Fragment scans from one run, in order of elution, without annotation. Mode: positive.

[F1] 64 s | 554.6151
> 25 %	94.112
5–25 %	95.113; 114.123; 130.161; 224.069; 232.980; 274.912; 392.909; 393.059; 393.746; 400.388; 402.230; 423.905; 443.813; 446.841; 463.001; 484.314; 537.489
≤ 5 %	512.786

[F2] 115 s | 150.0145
> 25 %	122.017; 134.094; 135.105
5–25 %	98.962; 111.006; 131.998; 132.979; 133.070; 133.158; 136.100; 144.984

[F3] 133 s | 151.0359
> 25 %	134.097; 135.104
5–25 %	89.034; 91.049; 94.062; 109.052; 117.073; 120.085; 124.012; 134.939

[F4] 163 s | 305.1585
> 25 %	305.158
5–25 %	112.047; 117.997; 119.960; 130.997; 185.167; 186.064; 192.979; 205.860; 218.887; 226.903; 244.907; 263.113; 265.073; 278.967
≤ 5 %	111.038; 231.998; 274.197

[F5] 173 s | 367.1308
> 25 %	163.026; 189.045; 207.056; 233.068; 251.080; 277.098; 321.123; 347.170; 348.182
5–25 %	103.054; 114.129; 126.002; 175.095; 183.936; 197.912; 221.927; 222.963; 226.055; 231.054; 234.071; 247.094; 252.979; 259.087; 292.111; 295.105; 308.012; 323.121; 345.046

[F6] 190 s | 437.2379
> 25 %	437.232
5–25 %	136.946; 214.075; 221.130; 240.905; 244.116; 256.125; 257.944; 258.098; 272.913; 275.074; 281.872; 282.915; 287.024; 294.865; 306.923; 312.154; 332.134; 339.229; 345.970; 357.913; 362.863; 363.181; 377.265; 380.732; 399.095; 400.846; 421.080

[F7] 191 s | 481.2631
> 25 %	481.261
5–25 %	235.878; 279.927
≤ 5 %	120.084; 129.106; 134.025; 141.097; 178.064; 206.935; 228.160; 241.124; 250.078; 264.073; 286.098; 324.873; 359.255; 366.912; 367.034; 394.916; 397.212; 427.185; 450.936; 452.107; 476.062; 476.523; 477.875; 478.702; 479.220

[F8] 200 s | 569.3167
> 25 %	129.103; 569.311
5–25 %	158.960; 180.110; 183.114; 201.085; 217.080; 223.108; 235.118; 263.107; 268.095; 279.152; 281.158; 290.980; 341.197; 344.152; 351.180; 364.123; 384.209; 407.995; 413.213; 413.266; 424.864; 451.232; 453.196; 492.216; 496.788; 559.323

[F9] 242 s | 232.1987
> 25 %	209.196
5–25 %	99.986; 100.989; 103.013; 123.022; 131.003; 132.928; 133.100; 138.127; 140.125; 142.947; 149.093; 152.146; 152.950; 166.163; 188.966; 194.182; 196.167; 208.209; 209.225; 210.189; 215.090; 215.172; 222.194; 223.196; 224.199; 224.221; 230.191

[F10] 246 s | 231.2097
> 25 %	210.183; 222.205; 224.200; 231.210
5–25 %	95.086; 96.081; 101.944; 109.100; 117.078; 117.993; 118.075; 119.089; 123.951; 127.000; 133.098; 143.982; 153.074; 163.941; 164.947; 180.920; 182.151; 194.136; 196.191; 196.210; 207.970; 208.191; 215.064; 225.211

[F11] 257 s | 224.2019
> 25 %	101.950; 224.200
5–25 %	83.082; 95.086; 98.094; 101.899; 120.125; 123.081; 127.971; 128.979; 136.120; 146.991; 152.144; 160.994; 161.127; 183.936; 190.911; 191.106; 194.158; 196.185; 198.178; 198.918; 205.161; 208.206; 209.096; 210.183; 215.189; 215.248

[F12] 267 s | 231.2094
> 25 %	231.209
5–25 %	121.098; 124.017; 126.966; 136.920; 140.910; 146.965; 147.944; 152.105; 155.144; 158.927; 164.967; 165.047; 167.920; 176.938; 179.001; 183.130; 186.920; 189.040; 189.859; 206.197; 207.033; 208.194; 211.171; 216.204; 222.219; 223.224; 224.199

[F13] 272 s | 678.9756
> 25 %	199.180; 227.175; 228.177
5–25 %	134.997; 136.079; 200.184; 227.954; 243.946; 276.950; 289.932; 301.126; 343.238; 424.903; 428.941; 483.265; 496.178; 496.781; 530.006; 559.904; 561.869; 568.308; 582.822; 583.106; 599.297; 604.271; 639.858; 641.596; 677.342

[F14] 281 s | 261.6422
> 25 %	107.083; 128.042; 142.094; 154.938; 180.996; 181.095; 185.038; 185.134; 189.090; 197.971; 202.069; 208.097; 222.133; 231.143; 235.128; 244.117; 245.153; 252.050; 253.141

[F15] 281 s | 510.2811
> 25 %	510.277
5–25 %	104.988; 129.104; 131.090; 138.022; 160.114; 229.148; 278.156; 299.143; 321.893; 360.147; 360.223; 366.086; 451.237; 456.250; 457.246; 465.197; 473.230; 474.266; 475.256; 475.284; 476.260; 477.189; 477.267; 495.255; 504.262; 504.779; 508.250

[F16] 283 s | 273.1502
> 25 %	97.990; 107.084; 118.001; 121.102; 144.070; 172.132; 180.081; 186.091; 197.092; 215.178; 235.125; 243.763; 244.133; 245.127; 253.136; 257.089; 262.155

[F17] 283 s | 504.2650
> 25 %	504.258
5–25 %	128.070; 178.998; 190.996; 191.062; 202.066; 231.912; 241.103; 251.204; 280.991; 285.933; 296.084; 300.211; 322.893; 335.884; 388.833; 390.322; 430.148; 432.185; 465.089; 469.231; 486.261; 488.292; 490.298; 499.111; 502.462
≤ 5 %	315.108; 422.141

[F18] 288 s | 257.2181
> 25 %	132.102
5–25 %	95.084; 97.107; 107.087; 109.102; 119.082; 130.933; 133.106; 135.123; 140.922; 141.045; 156.881; 158.932; 164.150; 173.076; 173.138; 174.939; 185.050; 202.071; 210.070; 215.022; 218.942; 219.072; 229.111; 231.025; 237.222; 242.022; 255.199

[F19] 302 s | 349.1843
> 25 %	195.097; 241.087; 349.182
5–25 %	98.991; 131.090; 149.135; 160.923; 198.932; 215.931; 219.948; 226.879; 231.074; 233.138; 259.004; 285.133; 285.200; 292.165; 306.979; 345.405; 347.193

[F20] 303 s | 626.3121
> 25 %	312.148; 313.155; 479.258; 480.263
5–25 %	119.086; 139.109; 161.099; 163.109; 163.137; 165.093; 189.035; 190.158; 256.090; 264.112; 274.121; 283.208; 301.215; 306.074; 350.206; 368.145; 376.226; 377.214; 394.243; 404.223; 482.262; 551.280; 608.300; 609.275

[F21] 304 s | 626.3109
> 25 %	479.257; 480.259
5–25 %	137.133; 145.060; 149.097; 162.098; 191.103; 210.134; 301.213; 312.154; 313.157; 320.235; 333.183; 358.215; 359.206; 360.210; 368.142; 369.138; 376.228; 377.223; 378.217; 394.244; 460.243; 461.240; 481.257; 482.249; 551.276; 552.269

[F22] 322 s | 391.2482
> 25 %	107.970; 111.113; 132.990; 146.059; 149.024; 153.022; 153.091; 203.100; 211.058; 218.039; 231.183; 232.947; 251.077; 257.111; 266.169; 278.973; 285.109; 291.934; 294.931; 303.184; 305.875; 308.928; 311.168; 341.826; 343.134; 345.220
5–25 %	310.911

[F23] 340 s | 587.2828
> 25 %	173.079; 174.081; 437.191; 438.197
5–25 %	150.968; 158.970; 242.121; 262.920; 298.902; 303.187; 310.870; 317.136; 366.890; 407.103; 415.235; 433.842; 437.277; 438.364; 438.393; 439.192; 440.951; 456.239; 457.392; 461.260; 466.107; 518.834; 584.138; 585.134

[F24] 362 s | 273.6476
> 25 %	98.980; 112.990; 124.999; 136.929; 143.140; 154.938; 172.958; 180.957; 181.014; 181.057; 184.073; 185.075; 188.912; 195.072; 200.978; 211.988; 213.035; 227.128; 240.023; 240.045; 240.095; 242.069; 244.030; 247.984; 258.035; 265.151

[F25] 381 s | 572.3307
> 25 %	104.106; 445.268; 446.268; 504.342; 505.339
5–25 %	103.979; 105.111; 176.999; 226.951; 282.893; 292.050; 295.061; 307.151; 360.143; 423.224; 424.221; 426.890; 437.273; 445.337; 447.275; 498.765; 503.201; 504.401; 511.280; 513.161; 526.337; 568.174; 570.330

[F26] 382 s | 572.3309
> 25 %	104.106; 445.268; 446.271; 504.343
5–25 %	105.108; 109.098; 146.984; 150.065; 158.962; 216.989; 222.960; 228.964; 230.922; 271.872; 371.148; 423.208; 426.836; 431.817; 439.877; 447.285; 455.796; 505.365; 506.341; 512.164; 520.726; 550.220; 568.330; 569.412

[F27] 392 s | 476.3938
> 25 %	104.106; 476.398
5–25 %	105.037; 132.103; 144.101; 184.068; 193.003; 217.942; 235.130; 245.124; 268.081; 304.133; 319.223; 331.209; 342.201; 342.897; 410.196; 418.285; 419.213; 431.254; 457.301; 458.199; 473.287; 474.310
≤ 5 %	393.189

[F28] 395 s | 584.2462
> 25 %	104.107; 184.073; 584.243
5–25 %	105.111; 125.003; 145.051; 163.143; 173.071; 174.961; 178.116; 200.082; 223.160; 261.087; 291.147; 365.211; 374.854; 504.515; 548.273; 549.263; 550.265; 582.241; 582.467
≤ 5 %	280.885; 395.863; 445.170; 513.234; 518.353; 551.265

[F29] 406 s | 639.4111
> 25 %	639.409
5–25 %	158.964; 197.182; 226.951; 233.154; 246.154; 262.923; 272.996; 288.913; 295.150; 325.233; 337.195; 345.250; 359.083; 372.903; 385.243; 477.228; 488.203; 510.842; 514.311; 534.012; 536.835; 561.401; 572.389; 579.252; 579.343; 580.824; 619.452

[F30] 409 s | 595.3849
> 25 %	595.380
5–25 %	104.108; 162.944; 230.932; 236.928; 262.916; 268.030; 286.034; 288.047; 317.200; 324.895; 330.902; 353.279; 365.149; 388.233; 418.868; 419.846; 451.262; 459.223; 465.214; 470.906; 489.254; 498.355; 517.362; 518.376; 526.236; 578.342; 585.322

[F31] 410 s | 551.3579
> 25 %	184.074; 551.352
5–25 %	150.060; 173.079; 185.081; 219.137; 232.116; 262.929; 270.300; 270.324; 285.060; 289.153; 310.193; 344.925; 346.905; 370.344; 465.786; 481.001; 509.993; 515.321; 518.998; 532.357
≤ 5 %	270.117; 301.157; 343.227; 401.228; 530.844; 548.365

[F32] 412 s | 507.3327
> 25 %	104.107; 184.073; 507.326
5–25 %	123.112; 125.001; 136.051; 139.111; 166.063; 181.020; 186.088; 199.032; 211.090; 220.937; 226.957; 234.987; 281.923; 288.967; 295.184; 367.244; 373.195; 381.196; 392.173; 396.861; 419.243; 420.805; 455.444; 492.376; 504.340

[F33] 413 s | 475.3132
> 25 %	473.342; 475.311
5–25 %	102.951; 104.968; 165.093; 189.076; 202.066; 202.958; 205.204; 237.148; 244.963; 281.128; 287.109; 301.219; 310.901; 317.324; 338.182; 348.857; 360.180; 381.160; 388.947; 435.115; 457.297; 458.324; 459.279; 467.538; 473.284; 473.383

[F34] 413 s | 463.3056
> 25 %	463.302
5–25 %	122.971; 146.083; 181.086; 205.078; 215.081; 217.074; 217.097; 242.948; 244.931; 262.923; 298.936; 300.232; 300.908; 301.112; 337.162; 337.188; 338.171; 365.149; 368.106; 377.192; 387.316; 395.205; 404.261; 421.246; 459.884; 460.401; 461.311

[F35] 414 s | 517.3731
> 25 %	517.368
5–25 %	104.110; 107.966; 184.074; 185.074; 213.070; 238.942; 249.183; 268.930; 272.940; 288.916; 289.204; 290.858; 306.987; 333.333; 334.846; 345.279; 366.211; 369.203; 374.218; 396.900; 424.209; 459.294; 462.325; 473.307; 510.392; 511.606; 515.327

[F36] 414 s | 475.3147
> 25 %	457.305; 473.344; 475.312
5–25 %	104.107; 104.969; 109.098; 117.054; 122.979; 153.125; 155.971; 175.949; 200.953; 233.148; 250.841; 262.933; 263.139; 267.109; 311.273; 324.329; 348.924; 365.168; 377.273; 385.216; 387.344; 389.093; 458.307; 468.133; 473.291

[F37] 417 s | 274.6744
> 25 %	104.105; 112.995; 136.935; 162.948; 180.957; 184.074; 186.923; 192.957; 198.972; 208.003; 210.971; 226.015; 236.984; 272.158
5–25 %	49.948; 121.019; 124.997; 148.007; 149.041; 157.022; 168.037; 176.936; 194.943; 211.967; 216.972; 228.975; 230.990; 244.030

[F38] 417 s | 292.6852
> 25 %	104.107; 112.991; 136.928; 180.957; 184.073; 192.959; 210.969; 222.026; 236.986; 252.033; 275.175
5–25 %	95.089; 125.000; 127.987; 146.014; 154.941; 158.041; 158.971; 162.950; 167.045; 227.020; 228.977; 237.033; 241.116; 246.986; 254.995; 263.156; 284.177

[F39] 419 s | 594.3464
> 25 %	104.107
5–25 %	158.969; 160.999; 254.987; 268.020; 268.927; 286.034; 323.985; 330.903; 336.925; 356.910; 377.962; 446.872; 453.260; 459.198; 473.288; 474.294; 489.263; 489.329; 490.281; 497.303; 517.367; 529.322; 532.379; 535.278; 548.369; 566.354; 591.260

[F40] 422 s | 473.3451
> 25 %	473.343
5–25 %	112.123; 165.057; 180.065; 200.947; 231.074; 254.921; 273.183; 279.768; 315.197; 335.142; 336.345; 470.440; 471.172
≤ 5 %	104.968; 227.203; 243.918; 354.774; 362.129; 372.953; 413.133; 432.145; 438.285; 457.308; 471.308

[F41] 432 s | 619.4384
> 25 %	619.434
5–25 %	104.109; 109.097; 158.967; 165.026; 173.081; 183.098; 185.080; 194.935; 220.932; 226.938; 235.133; 243.948; 262.921; 267.128; 272.111; 277.141; 278.919; 288.929; 289.149; 291.112; 331.210; 339.321; 346.897; 366.900; 516.768; 548.400; 616.443

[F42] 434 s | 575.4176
> 25 %	575.410
5–25 %	136.918; 146.982; 191.062; 226.945; 236.924; 244.944; 280.091; 288.928; 293.146; 336.932; 352.909; 363.322; 375.246; 385.161; 402.874; 405.230; 428.169; 463.939; 485.282; 500.815; 515.182; 515.313; 516.913; 566.329; 573.322
≤ 5 %	237.145; 566.997

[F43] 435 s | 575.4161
> 25 %	513.329; 575.409
5–25 %	104.109; 137.070; 163.104; 233.218; 236.922; 239.065; 262.927; 263.111; 288.920; 290.943; 293.164; 298.889; 300.839; 304.921; 305.135; 305.163; 305.907; 325.904; 361.228; 361.894; 412.878; 419.199; 428.866; 491.277; 514.325; 542.397

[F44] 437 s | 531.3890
> 25 %	104.109; 473.299; 531.386
5–25 %	148.005; 167.081; 183.098; 200.091; 200.973; 262.933; 280.888; 307.179; 320.260; 321.136; 324.888; 325.139; 326.882; 354.887; 362.883; 363.334; 365.199; 383.890; 401.888; 408.860; 420.251; 429.282; 463.289; 471.226; 474.297

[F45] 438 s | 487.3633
> 25 %	487.361
5–25 %	123.117; 134.997; 146.072; 150.048; 240.217; 308.988; 311.305; 339.168; 346.182; 346.890; 347.257; 367.191; 376.323; 401.165; 434.871
≤ 5 %	225.126; 228.046; 336.016; 343.193; 350.893; 351.173; 368.997; 370.880; 400.270; 425.217; 469.891; 472.310

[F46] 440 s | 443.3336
> 25 %	443.334
5–25 %	171.008; 175.113; 220.955; 249.928; 261.125; 287.240; 291.163; 342.224; 356.883; 371.930; 400.202; 407.207; 423.163; 424.229; 441.268
≤ 5 %	184.071; 440.361

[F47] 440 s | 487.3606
> 25 %	487.361
5–25 %	181.075; 181.116; 200.961; 208.909; 235.279; 263.930; 288.841; 304.933; 306.032; 326.982; 348.808; 365.130; 367.195; 368.202; 373.121; 387.245; 397.011; 405.322; 406.998; 419.271; 423.331; 471.298; 472.310; 482.275; 485.330

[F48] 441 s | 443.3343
> 25 %	443.334
5–25 %	146.103; 172.056; 184.071; 188.912; 193.051; 200.959; 220.932; 231.004; 242.890; 251.138; 295.933; 296.859; 313.257; 326.896; 374.176; 385.177; 394.845; 397.198; 441.280; 441.327
≤ 5 %	262.917

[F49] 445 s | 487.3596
> 25 %	487.357
5–25 %	104.103; 122.993; 133.990; 149.098; 149.140; 193.015; 200.956; 210.916; 220.937; 226.950; 269.122; 269.220; 271.104; 282.905; 289.146; 291.224; 293.176; 302.162; 311.248; 313.143; 315.143; 332.805; 349.169; 355.212; 366.889; 427.255; 485.282

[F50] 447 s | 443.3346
> 25 %	443.332
5–25 %	123.115; 126.900; 208.125; 220.923; 224.911; 234.122; 258.937; 274.916; 287.150; 296.187; 326.904; 357.162; 369.181; 387.286; 394.854; 434.747; 436.234; 439.457; 441.282

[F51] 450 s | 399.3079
> 25 %	342.171; 399.310
5–25 %	106.902; 113.096; 125.939; 129.056; 137.126; 151.071; 194.930; 197.968; 214.918; 220.944; 283.077; 287.117; 290.210; 301.119; 301.143; 306.165; 338.209; 341.154; 341.185; 343.182; 348.315; 394.423; 394.873
≤ 5 %	396.840

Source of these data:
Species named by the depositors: Scleractinia
Acquired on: maXis
Preparation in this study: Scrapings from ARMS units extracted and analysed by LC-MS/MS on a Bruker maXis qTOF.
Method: maXis qTOF LC-MS
Setting: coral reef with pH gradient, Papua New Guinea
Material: ARMS unit scrapings
Data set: Papua New Guinea pH gradient ARMS
MassIVE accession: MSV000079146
